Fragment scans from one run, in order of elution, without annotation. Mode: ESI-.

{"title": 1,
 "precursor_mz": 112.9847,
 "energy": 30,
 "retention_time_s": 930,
 "x": [68.9945,84.9895],
 "h": [100,25]}

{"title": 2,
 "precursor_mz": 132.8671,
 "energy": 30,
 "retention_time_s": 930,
 "x": [58.0574,68.9946,74.9647,77.0133,90.0090,104.9852,112.9846,132.8673],
 "h": [5,54,5,6,7,10,11,100]}

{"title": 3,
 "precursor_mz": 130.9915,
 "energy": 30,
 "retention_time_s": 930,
 "x": [61.9871,74.9924,85.0063,86.9927,87.0444,100.9624,102.9877,118.9655],
 "h": [100,12,5,11,6,7,100,12]}

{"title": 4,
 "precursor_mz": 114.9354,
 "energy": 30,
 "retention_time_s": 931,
 "x": [59.0125,67.0091,68.9941,70.9977,71.0491,86.9928,97.0286,102.9878,114.9355],
 "h": [2,1,1,2,7,6,1,16,100]}

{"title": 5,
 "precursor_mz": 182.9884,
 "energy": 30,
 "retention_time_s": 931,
 "x": [57.9744,59.9703,68.9946,83.0240,94.9160,109.0511,112.9846,114.9192,116.9340,126.9557,138.9064,154.9506,165.0743],
 "h": [4,4,68,58,42,18,100,4,21,13,19,19,6]}

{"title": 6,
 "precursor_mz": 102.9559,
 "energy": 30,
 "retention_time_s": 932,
 "x": [59.0126,74.9927,75.9990,87.9242],
 "h": [7,54,7,100]}

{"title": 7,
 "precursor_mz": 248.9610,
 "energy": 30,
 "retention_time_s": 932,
 "x": [112.9848,113.9880,152.9174,165.0745,180.9125,191.8180],
 "h": [100,4,25,7,54,3]}

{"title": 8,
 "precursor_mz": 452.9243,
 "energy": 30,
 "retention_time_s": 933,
 "x": [55.0539,74.0587,112.9847,146.9606,174.9560,192.0136,248.9012,295.7150,304.9164,323.8756,432.0581],
 "h": [8,11,74,100,84,12,24,13,19,15,13]}

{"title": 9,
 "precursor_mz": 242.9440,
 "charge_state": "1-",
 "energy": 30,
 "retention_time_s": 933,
 "x": [118.9655,130.9657,146.9606,174.9559],
 "h": [13,4,100,68]}

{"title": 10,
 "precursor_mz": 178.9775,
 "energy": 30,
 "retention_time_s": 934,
 "x": [90.9971,122.9587,134.9873,150.9533,178.9776],
 "h": [75,4,100,7,11]}

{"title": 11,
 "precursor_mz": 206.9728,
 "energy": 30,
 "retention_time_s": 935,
 "x": [61.9871,75.0020,109.0512,118.9922,137.9173,162.9825,206.9730],
 "h": [23,22,10,88,7,100,12]}

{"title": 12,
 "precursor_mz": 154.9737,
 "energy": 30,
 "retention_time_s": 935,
 "x": [66.9934,110.9835,154.9739],
 "h": [35,100,9]}

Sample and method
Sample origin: Homo sapiens
Instrument: Thermo Q Exactive Orbitrap
Preparation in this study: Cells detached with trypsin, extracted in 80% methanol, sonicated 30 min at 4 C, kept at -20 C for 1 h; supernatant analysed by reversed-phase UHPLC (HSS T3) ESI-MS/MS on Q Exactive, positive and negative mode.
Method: negative mode, reversed phase
Material: cultured cells
Strain: T24 bladder cancer cell line
Time: 24 h
This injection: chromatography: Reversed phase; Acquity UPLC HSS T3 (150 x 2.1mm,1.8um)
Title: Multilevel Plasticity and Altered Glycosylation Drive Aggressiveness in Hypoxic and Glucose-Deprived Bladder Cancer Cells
